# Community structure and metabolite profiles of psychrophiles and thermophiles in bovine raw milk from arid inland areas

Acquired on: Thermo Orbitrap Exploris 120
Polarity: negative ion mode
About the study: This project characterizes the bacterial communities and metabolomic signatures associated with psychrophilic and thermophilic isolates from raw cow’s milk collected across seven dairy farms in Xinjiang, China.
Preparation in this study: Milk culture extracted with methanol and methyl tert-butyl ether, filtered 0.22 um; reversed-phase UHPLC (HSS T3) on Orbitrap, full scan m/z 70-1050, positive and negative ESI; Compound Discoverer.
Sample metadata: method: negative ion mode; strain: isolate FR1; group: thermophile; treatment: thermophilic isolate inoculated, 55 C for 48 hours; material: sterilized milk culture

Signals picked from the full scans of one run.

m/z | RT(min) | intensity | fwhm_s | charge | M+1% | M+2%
723.3508 | 6.13 | 5.2e4 | 2 | - | - | -
422.1985 | 6.13 | 4.9e4 | 3 | - | - | -
424.2138 | 6.13 | 3.5e4 | 7 | - | - | -
307.2651 | 6.13 | 7.2e4 | 9 | - | - | -
667.1546 | 6.13 | 5.9e4 | 6 | - | - | -
876.5090 | 6.13 | 4.6e4 | 12 | - | - | -
757.1195 | 6.13 | 4.0e4 | 3 | - | - | -
489.1314 | 6.13 | 2.7e4 | 7 | - | - | -
495.1565 | 6.14 | 1.4e5 | 2 | - | - | -
678.3748 | 6.14 | 5.3e4 | 11 | - | - | -
573.1080 | 6.14 | 5.3e4 | 5 | - | - | -
442.1965 | 6.14 | 4.1e4 | 3 | - | - | -
196.9040 | 6.14 | 4.0e4 | 3 | - | - | -
671.1410 | 6.14 | 3.8e4 | 3 | - | - | -
621.2739 | 6.14 | 2.6e4 | 4 | - | - | -
653.0704 | 6.14 | 1.9e5 | 4 | 1 | 36 | -
571.1113 | 6.14 | 1.8e5 | 5 | - | - | -
698.1602 | 6.14 | 9.0e4 | 3 | - | - | -
779.5662 | 6.14 | 5.7e4 | 4 | - | - | -
753.0998 | 6.14 | 4.8e4 | 7 | - | - | -
146.9939 | 6.14 | 4.5e4 | 19 | - | - | -
676.4998 | 6.14 | 4.5e4 | 6 | - | - | -
675.3563 | 6.14 | 4.4e4 | 12 | - | - | -
473.2445 | 6.14 | 4.3e4 | 4 | - | - | -
693.4744 | 6.14 | 4.3e4 | 6 | - | - | -
883.6708 | 6.14 | 3.9e4 | 6 | - | - | -
795.5546 | 6.14 | 3.7e4 | 6 | - | - | -
315.2551 | 6.14 | 3.2e4 | 4 | - | - | -
280.2371 | 6.14 | 3.1e4 | 7 | - | - | -
525.1169 | 6.14 | 2.5e4 | 2 | - | - | -
754.5469 | 6.15 | 5.3e4 | 7 | - | - | -
669.4008 | 6.15 | 4.3e4 | 2 | - | - | -
687.2566 | 6.15 | 3.6e4 | 3 | - | - | -
781.4909 | 6.15 | 3.4e4 | 2 | - | - | -
608.2966 | 6.15 | 3.6e4 | 3 | - | - | -
501.0553 | 6.16 | 5.5e4 | 9 | - | - | -
414.2329 | 6.16 | 5.0e4 | 6 | - | - | -
577.1853 | 6.16 | 5.0e4 | 3 | - | - | -
134.0476 | 6.16 | 4.2e4 | 31 | - | - | -
905.5429 | 6.16 | 4.2e4 | 17 | - | - | -
